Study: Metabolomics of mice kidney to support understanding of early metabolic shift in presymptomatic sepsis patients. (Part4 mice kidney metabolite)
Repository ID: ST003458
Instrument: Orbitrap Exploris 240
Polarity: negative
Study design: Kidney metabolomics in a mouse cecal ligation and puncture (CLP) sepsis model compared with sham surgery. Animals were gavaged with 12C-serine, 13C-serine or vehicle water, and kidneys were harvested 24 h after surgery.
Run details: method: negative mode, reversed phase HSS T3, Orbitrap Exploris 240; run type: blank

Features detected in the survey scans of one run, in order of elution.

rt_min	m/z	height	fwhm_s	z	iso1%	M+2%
13.59	190.923	3.0e4	10	-	-	-
13.59	344.864	2.8e4	3	-	-	-
13.61	301.815	5.7e4	32	-	-	-
13.61	583.810	3.7e4	7	-	-	-
13.61	157.968	3.6e4	8	-	-	-
13.61	370.145	3.2e4	5	-	-	-
13.61	181.862	2.9e4	9	-	-	-
13.62	556.764	4.9e4	42	-	-	-
13.62	306.925	3.1e4	9	-	-	-
13.62	610.810	3.0e4	16	-	-	-
13.62	175.925	2.9e4	3	-	-	-
13.62	579.812	2.8e4	7	-	-	-
13.62	146.927	2.8e4	32	-	-	-
13.62	523.813	2.7e4	6	-	-	-
13.62	147.939	2.7e4	8	-	-	-
13.62	134.047	2.7e4	23	-	-	-
13.64	159.947	4.9e4	11	-	-	-
13.64	178.961	3.8e4	3	-	-	-
13.64	262.858	3.8e4	34	-	-	-
13.64	164.836	3.7e4	9	-	-	-
13.64	556.720	3.3e4	4	-	-	-
13.64	280.869	2.6e4	7	-	-	-
13.65	239.870	3.7e4	7	-	-	-
13.65	747.691	3.4e4	18	-	-	-
13.65	526.810	2.8e4	9	-	-	-
13.65	507.834	2.7e4	4	-	-	-
13.65	650.868	2.2e4	5	-	-	-
13.66	175.962	6.5e4	24	-	-	-
13.66	176.949	4.4e4	137	-	-	-
13.66	251.852	3.8e4	38	-	-	-
13.66	271.893	2.9e4	5	-	-	-
13.66	96.960	2.8e4	23	-	-	-
13.66	186.114	2.7e4	5	-	-	-
13.66	121.913	2.3e4	3	-	-	-
13.67	292.869	3.8e4	16	-	-	-
13.67	186.934	3.2e4	10	-	-	-
13.67	421.843	3.0e4	9	-	-	-
13.68	309.857	4.4e4	35	-	-	-
13.68	102.938	4.3e4	48	-	-	-
13.68	136.984	4.2e4	36	-	-	-
13.68	215.882	2.7e4	5	-	-	-
13.69	195.855	4.2e4	9	-	-	-
13.69	191.946	3.9e4	59	-	-	-
13.69	236.920	2.3e4	11	-	-	-
13.70	218.817	4.5e4	99	-	-	-
13.70	130.984	3.6e4	27	-	-	-
13.70	474.781	2.9e4	6	-	-	-
13.70	216.870	2.4e4	9	-	-	-
13.71	604.792	3.9e4	41	-	-	-
13.71	611.718	3.5e4	18	-	-	-
13.71	187.889	3.1e4	20	-	-	-
13.73	622.760	4.4e4	20	-	-	-
13.73	312.172	3.8e4	23	-	-	-
13.73	624.755	3.5e4	12	-	-	-
13.73	245.856	2.7e4	7	-	-	-
13.73	778.710	2.7e4	7	-	-	-
13.73	531.755	2.6e4	6	-	-	-
13.74	191.932	4.4e4	11	-	-	-
13.74	349.867	3.4e4	9	-	-	-
13.74	398.140	3.2e4	7	-	-	-
13.74	290.890	2.7e4	9	-	-	-
13.74	203.074	2.6e4	9	-	-	-
13.75	470.838	4.9e4	48	-	-	-
13.75	239.870	3.9e4	22	-	-	-
13.76	201.957	4.4e4	30	-	-	-
13.76	100.929	4.2e4	11	-	-	-
13.76	237.824	3.9e4	16	-	-	-
13.76	396.877	3.1e4	11	-	-	-
13.76	193.839	2.8e4	7	-	-	-
13.76	669.750	2.6e4	5	-	-	-
13.77	136.863	6.0e4	45	-	-	-
13.77	686.751	4.3e4	26	-	-	-
13.77	251.852	3.6e4	3	-	-	-
13.77	464.880	3.3e4	18	-	-	-
13.77	98.907	3.0e4	6	-	-	-
13.77	144.909	3.0e4	7	-	-	-
13.77	218.861	2.9e4	10	-	-	-
13.77	212.882	2.9e4	16	-	-	-
13.77	206.855	2.5e4	5	-	-	-
13.78	538.801	2.9e4	11	-	-	-
13.78	75.009	2.5e4	8	-	-	-
13.79	160.893	3.3e4	22	-	-	-
13.79	157.863	3.3e4	34	-	-	-
13.80	210.884	5.3e4	28	-	-	-
13.80	489.827	3.7e4	42	-	-	-
13.80	186.934	3.1e4	9	-	-	-
13.81	478.777	3.5e4	22	-	-	-
13.81	262.858	3.4e4	5	-	-	-
13.81	319.890	3.1e4	14	-	-	-
13.81	200.852	2.9e4	14	-	-	-
13.81	173.876	2.9e4	7	-	-	-
13.81	261.881	2.7e4	7	-	-	-
13.81	157.968	2.6e4	12	-	-	-
13.82	672.780	3.8e4	7	-	-	-
13.82	493.819	3.7e4	14	-	-	-
13.82	185.911	3.4e4	16	-	-	-
13.82	280.869	3.1e4	6	-	-	-
13.82	622.707	3.1e4	5	-	-	-
13.82	297.925	2.9e4	10	-	-	-
13.82	256.867	2.7e4	11	-	-	-
13.82	463.891	2.7e4	3	-	-	-
13.82	166.994	2.6e4	8	-	-	-
13.82	147.939	2.2e4	7	-	-	-
13.82	146.942	2.2e4	7	-	-	-
13.84	402.867	4.1e4	72	-	-	-
13.84	270.971	3.0e4	7	-	-	-
13.84	119.910	2.1e4	5	-	-	-
13.85	793.691	3.5e4	11	-	-	-
13.85	215.922	3.5e4	15	-	-	-
13.85	402.164	3.2e4	14	-	-	-
13.86	251.915	3.9e4	37	-	-	-
13.86	557.871	3.8e4	54	-	-	-
13.86	575.788	3.3e4	9	-	-	-
13.86	149.004	3.2e4	8	-	-	-
13.86	248.805	2.9e4	20	-	-	-
13.87	257.920	3.4e4	15	-	-	-
13.88	191.932	3.9e4	15	-	-	-
13.88	455.786	3.5e4	41	-	-	-
13.88	244.884	2.8e4	7	-	-	-
13.89	468.817	3.2e4	4	-	-	-
13.90	212.921	5.5e4	45	-	-	-
13.90	518.832	4.0e4	17	-	-	-
13.90	657.750	3.5e4	16	-	-	-
13.90	325.833	3.4e4	7	-	-	-
13.90	417.849	3.4e4	6	-	-	-
13.90	216.870	2.6e4	12	-	-	-
13.91	644.851	3.9e4	5	-	-	-
13.91	654.806	3.5e4	18	-	-	-
13.91	728.811	3.2e4	7	-	-	-
13.91	396.877	2.9e4	9	-	-	-
13.92	524.775	4.1e4	40	-	-	-
13.92	622.761	3.9e4	11	-	-	-
13.92	215.862	2.8e4	26	-	-	-
13.92	334.907	2.8e4	22	-	-	-
13.92	482.811	2.8e4	25	-	-	-
13.92	195.855	2.8e4	6	-	-	-
13.93	176.949	4.8e4	34	-	-	-
13.93	110.976	4.7e4	41	-	-	-
13.93	187.861	3.2e4	5	-	-	-
13.93	384.874	3.2e4	11	-	-	-
13.95	178.872	6.2e4	34	-	-	-
13.95	195.811	4.3e4	7	-	-	-
13.95	301.815	4.0e4	8	-	-	-
13.95	144.910	3.8e4	9	-	-	-
13.95	185.911	3.7e4	24	-	-	-
13.95	610.810	3.7e4	18	-	-	-
13.95	349.903	3.4e4	3	-	-	-
13.95	292.883	3.3e4	55	-	-	-
13.96	660.709	4.9e4	59	-	-	-
13.96	83.952	3.2e4	11	-	-	-
13.96	129.933	2.9e4	13	-	-	-
13.96	673.706	2.4e4	5	-	-	-
13.97	304.908	5.9e4	7	-	-	-
13.97	747.691	4.5e4	25	-	-	-
13.97	554.720	4.4e4	66	-	-	-
13.97	199.899	4.2e4	65	-	-	-
13.97	146.884	3.8e4	17	-	-	-
13.97	321.872	3.7e4	8	-	-	-
13.97	525.771	3.5e4	14	-	-	-
13.97	522.776	3.3e4	12	-	-	-
13.97	622.705	3.0e4	3	-	-	-
13.97	305.860	2.8e4	19	-	-	-
13.98	688.751	4.0e4	7	-	-	-
13.98	251.938	3.4e4	3	-	-	-
13.98	251.852	3.4e4	11	-	-	-
13.98	436.132	3.4e4	22	-	-	-
13.98	383.189	3.3e4	5	-	-	-
13.98	292.869	3.2e4	5	-	-	-
13.98	181.907	3.0e4	9	-	-	-
13.98	173.962	2.2e4	6	-	-	-
13.99	220.814	4.6e4	51	-	-	-
13.99	307.893	3.5e4	28	-	-	-
13.99	270.971	3.0e4	5	-	-	-
13.99	128.950	2.9e4	8	-	-	-
13.99	433.872	2.7e4	11	-	-	-
13.99	218.868	2.6e4	5	-	-	-
14.00	573.788	3.9e4	24	-	-	-
14.00	480.811	3.6e4	37	-	-	-
14.00	319.889	3.2e4	5	-	-	-
14.00	488.779	2.7e4	9	-	-	-
14.00	236.920	2.4e4	5	-	-	-
14.01	231.885	4.7e4	25	-	-	-
14.01	676.797	4.1e4	61	-	-	-
14.01	611.717	3.5e4	16	-	-	-
14.01	220.896	3.0e4	7	-	-	-
14.01	464.164	2.6e4	11	-	-	-
14.01	248.922	2.5e4	5	-	-	-
14.01	230.905	2.5e4	7	-	-	-
14.02	411.880	4.0e4	25	-	-	-
14.02	471.837	3.8e4	7	-	-	-
14.02	654.720	3.3e4	24	-	-	-
14.03	349.867	3.7e4	3	-	-	-
14.03	98.907	3.4e4	21	-	-	-
14.03	538.801	3.1e4	11	-	-	-
14.03	344.864	2.6e4	7	-	-	-
14.04	357.922	4.2e4	41	-	-	-
14.04	437.814	3.3e4	9	-	-	-
14.04	206.855	3.0e4	7	-	-	-
14.04	245.856	2.9e4	6	-	-	-
14.04	531.756	2.6e4	5	-	-	-
14.05	175.962	7.2e4	16	-	-	-
14.05	369.877	4.3e4	36	-	-	-
14.05	203.074	3.4e4	8	-	-	-
14.05	672.780	2.9e4	5	-	-	-
14.07	126.874	4.2e4	52	-	-	-
14.07	673.706	4.2e4	3	-	-	-
14.07	121.923	3.5e4	20	-	-	-
14.07	339.859	2.5e4	7	-	-	-
14.07	526.809	2.5e4	7	-	-	-
14.08	209.919	4.5e4	6	-	-	-
14.08	171.879	4.3e4	52	-	-	-
14.08	212.882	3.4e4	7	-	-	-
14.08	624.756	3.3e4	4	-	-	-
14.08	164.898	3.2e4	5	-	-	-
14.08	251.938	3.0e4	9	-	-	-
14.08	507.801	2.8e4	5	-	-	-
14.08	174.961	2.6e4	6	-	-	-
14.08	231.871	2.6e4	13	-	-	-
14.08	195.874	2.3e4	5	-	-	-
14.09	222.901	5.4e4	7	-	-	-
14.09	657.717	3.7e4	34	-	-	-
14.09	340.203	3.3e4	13	-	-	-
14.09	218.952	2.8e4	5	-	-	-
14.09	190.923	2.8e4	18	-	-	-
14.10	136.906	3.4e4	42	-	-	-
14.10	256.868	3.3e4	7	-	-	-
14.10	517.778	2.3e4	9	-	-	-
14.11	202.857	3.9e4	9	-	-	-
14.11	144.910	3.7e4	22	-	-	-
14.11	83.952	3.2e4	6	-	-	-
14.11	280.869	2.9e4	9	-	-	-
14.11	460.857	2.6e4	6	-	-	-
14.12	248.805	2.5e4	4	-	-	-
14.12	455.804	2.0e4	8	-	-	-
14.13	124.891	5.1e4	53	-	-	-
14.13	270.971	4.0e4	4	-	-	-
14.13	149.004	3.6e4	6	-	-	-
14.13	300.953	3.5e4	20	-	-	-
14.13	215.846	2.8e4	9	-	-	-
14.14	305.870	4.4e4	31	-	-	-
14.14	330.899	4.0e4	16	-	-	-
14.14	292.869	3.2e4	7	-	-	-
14.14	622.760	3.1e4	7	-	-	-
14.14	132.959	2.7e4	8	-	-	-
14.15	302.874	3.7e4	16	-	-	-
14.15	530.806	3.0e4	6	-	-	-
14.15	186.934	2.8e4	7	-	-	-
14.16	604.792	3.8e4	5	-	-	-
14.16	187.098	3.5e4	24	-	-	-
14.16	155.866	3.5e4	23	-	-	-
14.17	793.691	3.6e4	12	-	-	-
14.17	188.888	3.1e4	9	-	-	-
14.17	173.962	2.7e4	3	-	-	-
14.19	414.851	4.3e4	65	-	-	-
14.19	157.863	3.5e4	12	-	-	-
14.19	688.752	3.3e4	17	-	-	-
14.19	588.898	2.6e4	9	-	-	-
14.20	275.906	5.3e4	114	-	-	-
14.20	164.836	3.4e4	17	-	-	-
14.21	136.984	3.6e4	30	-	-	-
14.21	128.950	3.5e4	9	-	-	-
14.21	344.864	3.0e4	14	-	-	-
14.22	384.874	3.7e4	3	-	-	-
14.22	100.938	3.6e4	6	-	-	-
14.22	654.805	3.5e4	6	-	-	-
14.22	686.750	3.5e4	18	-	-	-
14.22	141.936	2.9e4	11	-	-	-
14.23	530.805	4.0e4	5	-	-	-
14.23	117.913	3.1e4	24	-	-	-
14.23	216.870	3.0e4	9	-	-	-
14.24	489.827	3.7e4	18	-	-	-
14.24	367.877	3.2e4	4	-	-	-
14.24	203.074	3.1e4	9	-	-	-
14.25	256.868	4.5e4	8	-	-	-
14.25	265.148	3.3e4	5	-	-	-
14.25	187.861	3.1e4	8	-	-	-
14.26	130.984	3.7e4	35	-	-	-
14.26	215.846	3.5e4	16	-	-	-
14.26	83.952	3.4e4	9	-	-	-
14.26	215.882	3.2e4	10	-	-	-
14.26	289.895	3.2e4	8	-	-	-
14.26	657.749	2.9e4	7	-	-	-
14.27	159.869	5.4e4	24	-	-	-
14.27	218.817	4.1e4	25	-	-	-
14.27	610.809	4.0e4	8	-	-	-
14.27	193.839	3.3e4	9	-	-	-
14.27	297.925	3.2e4	18	-	-	-
14.27	210.884	3.2e4	5	-	-	-
14.27	128.871	2.9e4	7	-	-	-
14.27	662.825	2.4e4	7	-	-	-
14.28	676.797	3.2e4	4	-	-	-
14.28	624.754	3.1e4	12	-	-	-
14.28	231.871	2.9e4	9	-	-	-
14.30	251.852	3.7e4	19	-	-	-
14.30	554.720	3.3e4	11	-	-	-
14.30	368.890	3.0e4	3	-	-	-
14.30	173.955	2.8e4	12	-	-	-
14.31	146.884	4.0e4	7	-	-	-
14.31	191.932	3.6e4	7	-	-	-
14.31	518.831	3.4e4	5	-	-	-
14.31	251.915	3.0e4	9	-	-	-
14.32	212.921	4.6e4	22	-	-	-
14.32	294.869	3.4e4	17	-	-	-
14.33	309.857	4.0e4	25	-	-	-
14.33	261.881	3.1e4	9	-	-	-
14.33	306.925	3.1e4	6	-	-	-
14.33	522.777	2.5e4	6	-	-	-
14.33	186.934	2.4e4	4	-	-	-
14.34	304.909	5.7e4	18	-	-	-
14.35	215.922	4.0e4	23	-	-	-
14.35	153.869	4.0e4	78	-	-	-
14.35	195.855	3.7e4	7	-	-	-
14.35	624.804	3.3e4	17	-	-	-
14.35	254.891	3.2e4	24	-	-	-
14.35	710.723	2.6e4	3	-	-	-
14.36	147.935	3.2e4	11	-	-	-
14.36	174.961	3.0e4	9	-	-	-
14.37	156.895	4.5e4	6	-	-	-
14.37	594.838	4.0e4	17	-	-	-
14.37	297.827	3.4e4	18	-	-	-
14.37	583.811	3.3e4	14	-	-	-
14.37	464.863	2.9e4	6	-	-	-
14.37	191.937	2.2e4	5	-	-	-
14.38	175.962	6.9e4	16	-	-	-
14.38	319.890	3.9e4	5	-	-	-
14.38	604.792	3.6e4	6	-	-	-
14.39	100.926	5.0e4	94	-	-	-
14.39	402.867	4.3e4	28	-	-	-
14.39	186.934	3.7e4	9	-	-	-
14.39	191.843	3.5e4	9	-	-	-
14.39	128.950	3.3e4	7	-	-	-
14.39	257.919	3.2e4	12	-	-	-
14.39	251.938	3.0e4	5	-	-	-
14.39	236.920	2.7e4	5	-	-	-
14.39	588.898	2.5e4	4	-	-	-
14.40	544.817	4.7e4	5	-	-	-
14.42	476.831	6.3e4	16	-	-	-
14.42	465.166	4.9e4	11	-	-	-
14.42	440.156	4.5e4	13	-	-	-
14.42	302.874	3.7e4	13	-	-	-
14.42	542.180	3.5e4	7	-	-	-
14.43	461.216	4.5e4	14	-	-	-
14.43	202.857	3.9e4	11	-	-	-
14.43	644.850	3.9e4	39	-	-	-
14.43	248.805	3.8e4	18	-	-	-
14.43	503.155	3.5e4	10	-	-	-
14.44	410.198	9.2e4	11	-	-	-
14.44	498.138	8.1e4	12	-	-	-
14.44	480.180	7.8e4	10	-	-	-
14.44	470.198	7.7e4	12	-	-	-
14.44	444.106	6.7e4	11	-	-	-
14.44	551.102	5.8e4	14	-	-	-
14.44	446.103	5.8e4	15	-	-	-
14.44	100.929	5.5e4	13	-	-	-
14.44	650.458	5.5e4	8	-	-	-
14.44	650.868	3.2e4	12	-	-	-
14.44	157.968	3.2e4	26	-	-	-
14.44	396.877	2.9e4	37	-	-	-
14.45	473.190	5.8e4	10	-	-	-
14.45	487.170	5.0e4	11	-	-	-
14.45	445.239	3.8e4	7	-	-	-
14.45	306.909	2.8e4	5	-	-	-
14.46	456.132	7.8e4	11	-	-	-
14.46	190.888	4.8e4	41	-	-	-
14.46	312.172	4.3e4	32	-	-	-
14.46	423.175	3.9e4	10	-	-	-
14.46	156.895	3.5e4	5	-	-	-
14.46	230.905	3.4e4	6	-	-	-
14.46	181.862	2.9e4	15	-	-	-
14.46	84.939	2.7e4	6	-	-	-
14.47	466.161	5.1e4	13	-	-	-
14.47	178.911	4.6e4	37	-	-	-
14.47	452.181	3.9e4	9	-	-	-
14.47	157.863	3.5e4	19	-	-	-
14.47	340.203	3.5e4	27	-	-	-
14.47	280.869	3.4e4	5	-	-	-
14.47	437.814	3.2e4	13	-	-	-
14.47	276.896	2.7e4	4	-	-	-
14.47	184.890	2.6e4	5	-	-	-
14.48	84.991	4.4e4	25	-	-	-
14.48	290.890	3.3e4	5	-	-	-
14.48	349.867	2.6e4	3	-	-	-
14.48	195.811	2.3e4	5	-	-	-
14.49	633.166	5.6e4	12	-	-	-
14.49	580.105	4.6e4	9	-	-	-
14.49	500.784	4.5e4	45	-	-	-
14.49	244.884	3.9e4	38	-	-	-
14.49	297.925	3.3e4	13	-	-	-
14.49	129.933	3.0e4	5	-	-	-
14.49	210.884	2.8e4	7	-	-	-
14.49	215.973	2.6e4	7	-	-	-
14.50	172.909	4.3e4	70	-	-	-
14.50	110.976	3.7e4	9	-	-	-
14.50	128.950	3.5e4	7	-	-	-
14.52	712.458	5.4e4	12	-	-	-
14.52	98.907	3.9e4	14	-	-	-
14.52	212.882	2.8e4	5	-	-	-
14.52	191.932	2.6e4	5	-	-	-
14.52	290.937	2.4e4	8	-	-	-
14.53	263.866	3.6e4	11	-	-	-
